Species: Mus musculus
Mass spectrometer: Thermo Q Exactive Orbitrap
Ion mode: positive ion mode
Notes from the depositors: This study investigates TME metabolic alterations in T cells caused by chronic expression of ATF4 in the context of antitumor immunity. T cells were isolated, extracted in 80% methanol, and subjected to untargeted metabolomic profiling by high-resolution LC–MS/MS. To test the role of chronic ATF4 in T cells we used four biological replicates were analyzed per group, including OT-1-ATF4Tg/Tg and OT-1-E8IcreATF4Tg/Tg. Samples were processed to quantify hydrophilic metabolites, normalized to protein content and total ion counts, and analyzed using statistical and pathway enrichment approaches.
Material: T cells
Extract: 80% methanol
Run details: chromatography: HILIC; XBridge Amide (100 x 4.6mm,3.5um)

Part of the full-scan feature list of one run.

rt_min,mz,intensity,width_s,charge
17.60,163.1327,1.3e5,376,-
17.60,243.1576,2.4e4,21,-
17.60,196.1078,1.6e4,64,-
17.60,227.1022,1.6e4,35,-
17.63,369.2488,2.7e5,21,1
17.63,185.1282,7.9e4,75,-
17.63,118.0903,4.4e4,87,-
17.63,206.0271,1.9e4,71,-
17.63,233.0781,1.7e4,21,-
17.72,132.0855,4.2e4,19,-
17.72,166.0933,1.9e4,17,-
17.72,132.1425,1.8e4,10,-
17.72,153.0656,1.7e4,26,-
17.78,60.0576,1.8e4,30,-
17.81,261.1230,1.7e4,71,-
17.84,132.0967,1.5e5,28,-
17.92,244.0107,2.1e4,70,-
17.92,146.1850,2.0e4,66,-
17.92,146.1444,1.9e4,21,-
17.92,210.1233,1.8e4,340,-
17.92,103.0502,1.7e4,17,-
17.95,133.0688,1.7e4,63,-
17.98,222.0288,1.5e5,82,-
17.98,184.0644,2.1e4,31,-
18.01,431.3865,1.7e4,87,-
18.07,176.8750,5.7e4,227,-
18.07,218.8596,1.8e4,70,-
18.07,342.1802,1.7e4,54,-
18.10,206.0550,1.3e5,84,-
18.10,186.0772,2.8e4,71,-
18.10,184.0816,2.7e4,87,-
18.10,83.0630,1.9e4,14,-
18.10,244.1903,1.6e4,19,-
18.10,259.1285,1.6e4,14,-
18.13,132.0968,1.6e5,54,-
18.13,146.1591,9.1e4,42,-
18.13,390.9581,1.6e4,24,-
18.16,132.1115,3.8e4,51,-
18.16,146.1766,1.7e4,16,-
18.19,148.0966,6.4e4,535,-
18.19,132.1424,1.7e4,63,-
18.19,125.0426,1.6e4,216,-
18.21,185.0764,1.6e5,82,-
18.24,64.0159,4.2e5,108,-
18.24,132.1189,5.0e4,14,-
18.24,146.1847,3.4e4,44,-
18.24,304.0969,2.2e4,33,-
18.24,279.9872,1.8e4,24,-
18.24,60.0575,1.7e4,14,-
18.27,166.0543,1.7e4,19,-
18.33,195.0762,2.4e4,416,-
18.33,224.0269,1.7e4,14,-
18.36,262.0502,5.3e4,58,-
18.36,118.0821,4.8e4,78,-
18.36,205.0968,2.3e4,351,-
18.36,212.1391,2.1e4,246,-
18.36,225.2069,1.9e4,129,-
18.39,198.2088,1.8e5,7,-
18.39,186.1486,5.4e4,565,-
18.39,176.1391,4.7e4,202,-
18.39,146.0923,2.3e4,385,-
18.39,228.2319,1.6e4,47,-
18.42,132.1190,3.6e4,12,-
18.42,184.0658,1.9e4,14,-
18.42,146.1463,1.7e4,12,-
18.42,183.0915,1.6e4,19,-
18.42,239.2226,1.6e4,138,-
18.42,230.1577,1.6e4,78,-
18.45,133.0989,6.9e4,105,-
18.45,226.0729,2.2e4,44,-
18.45,153.0651,1.9e4,33,-
18.48,184.0798,2.0e4,84,-
18.48,206.0271,1.7e4,72,-
18.48,231.2176,1.6e4,52,-
18.48,266.1509,1.6e4,162,-
18.53,132.0846,3.7e4,65,-
18.53,132.1207,3.0e4,23,-
18.62,132.0970,1.6e5,70,-
18.62,104.1069,7.6e4,142,-
18.65,132.0977,1.1e5,9,-
18.68,64.0159,3.9e5,10,-
18.71,338.1610,2.0e4,84,-
18.74,201.1595,2.0e4,171,-
18.74,210.1121,1.7e4,37,-
18.77,198.2088,1.5e5,10,-
18.77,124.0238,1.7e4,54,-
18.77,147.0550,1.6e4,24,-
18.77,146.1764,1.6e4,82,-
18.80,90.0913,3.7e5,96,-
18.80,164.0817,1.7e4,154,-
18.80,197.0918,1.6e4,290,-
18.80,122.0713,1.6e4,68,-
18.82,69.0448,2.6e5,94,-
18.82,165.1384,2.1e4,31,-
18.82,182.1172,1.7e4,14,-
18.88,118.0827,3.5e4,7,-
18.91,103.0502,1.7e4,61,-
18.97,118.0905,3.9e4,79,-
18.97,224.1852,1.7e4,87,-
19.00,118.0816,3.6e4,26,-
19.00,198.7105,3.4e4,21,-
19.03,208.1077,5.1e4,429,-
19.03,132.0773,1.8e4,35,-
19.06,95.0603,3.8e5,331,-
19.09,171.1853,2.4e5,72,-
19.09,184.0642,1.6e4,35,-
19.12,83.0627,2.7e4,26,-
19.15,90.0913,4.1e5,21,-
19.15,133.0989,5.7e4,33,-
19.17,132.0967,1.3e5,31,-
19.20,146.1589,1.2e5,77,-
19.20,139.0975,2.6e4,37,-
19.20,166.0787,1.7e4,16,-
19.26,198.0870,5.3e4,373,-
19.26,147.1708,5.1e4,94,-
19.26,196.1257,2.1e4,208,-
19.26,118.0919,2.0e4,63,-
19.29,146.1697,1.3e5,21,-
19.29,60.0576,2.5e4,63,-
19.32,146.1597,1.1e5,66,-
19.32,228.1954,6.6e4,310,-
19.32,300.2009,2.2e4,114,-
19.32,289.1863,1.8e4,90,-
19.32,148.1653,1.6e4,42,-
19.35,172.1886,2.5e4,84,-
19.35,167.1006,1.6e4,33,-
19.41,181.0969,4.8e4,619,-
19.41,144.9821,3.9e4,59,-
19.41,161.0918,3.8e4,107,-
19.41,60.0573,2.1e4,16,-
19.44,132.0969,1.2e5,31,-
19.44,135.0844,4.8e4,257,-
19.44,274.2736,2.0e4,169,-
19.44,147.0551,1.8e4,37,-
19.44,431.3862,1.6e4,28,-
19.47,153.0649,1.6e4,26,-
19.49,166.0543,1.8e4,38,-
19.49,201.1018,1.7e4,35,-
19.55,146.9800,1.9e4,46,-
19.61,118.0826,3.4e4,30,-
19.64,192.1380,2.1e4,165,-
19.67,132.0971,1.1e5,28,-
19.70,132.0846,3.1e4,47,-
19.73,120.1018,2.4e4,223,-
19.73,146.1770,2.1e4,113,-
19.73,153.0648,1.6e4,32,-
19.76,222.1121,5.9e4,479,-
19.76,60.0575,2.7e4,24,-
19.76,146.1502,1.7e4,11,-
19.79,118.0903,3.3e4,44,-
19.79,156.1130,1.7e4,155,-
19.79,146.0869,1.7e4,54,-
19.82,134.1174,6.4e4,452,-
19.82,80.9930,1.9e4,154,-
19.87,146.1591,1.1e5,35,-
19.87,132.0967,9.7e4,37,-
19.87,118.0818,3.2e4,30,-
19.90,64.0159,4.5e5,102,1
19.90,198.2088,1.4e5,14,-
19.90,133.0989,5.4e4,14,-
19.90,240.1437,3.0e4,227,-
19.90,164.1279,2.2e4,228,-
19.90,125.0838,1.6e4,58,-
19.93,178.1224,1.6e5,218,-
19.93,183.1238,2.8e4,202,-
19.96,194.1173,2.2e5,483,-
19.96,60.0639,8.1e4,215,-
19.96,189.0521,3.4e4,137,-
19.96,127.0501,2.7e4,548,-
19.96,192.1592,2.3e4,253,-
19.96,139.0977,2.3e4,54,-
19.99,167.0926,7.6e4,476,-
19.99,130.1420,5.2e4,112,-
19.99,147.1707,4.3e4,30,-
19.99,103.0865,4.2e4,518,-
19.99,239.1485,2.7e4,184,-
19.99,75.0916,2.3e4,184,-
19.99,218.2111,2.3e4,215,-
19.99,213.1018,1.7e4,46,-
19.99,193.0969,1.7e4,297,-
20.02,195.1225,2.2e5,286,-
20.02,132.0975,8.4e4,14,-
20.02,132.1205,3.9e4,28,-
20.02,118.0821,3.1e4,75,-
20.02,179.1258,2.1e4,145,-
20.02,130.1056,2.0e4,169,-
20.02,181.1081,1.9e4,258,-
20.05,69.0448,3.6e5,91,-
20.05,126.0742,9.3e4,211,-
20.05,231.1428,5.9e4,209,-
20.05,190.0972,3.9e4,211,-
20.05,173.0782,3.5e4,110,-
20.05,118.0907,3.4e4,28,-
20.05,146.0871,1.7e4,19,-
20.05,254.1595,1.7e4,259,-
20.05,148.1653,1.6e4,53,-
20.08,84.0573,3.4e4,110,-
20.08,257.2332,3.1e4,184,-
20.08,83.0629,3.0e4,35,-
20.08,108.0681,2.1e4,171,-
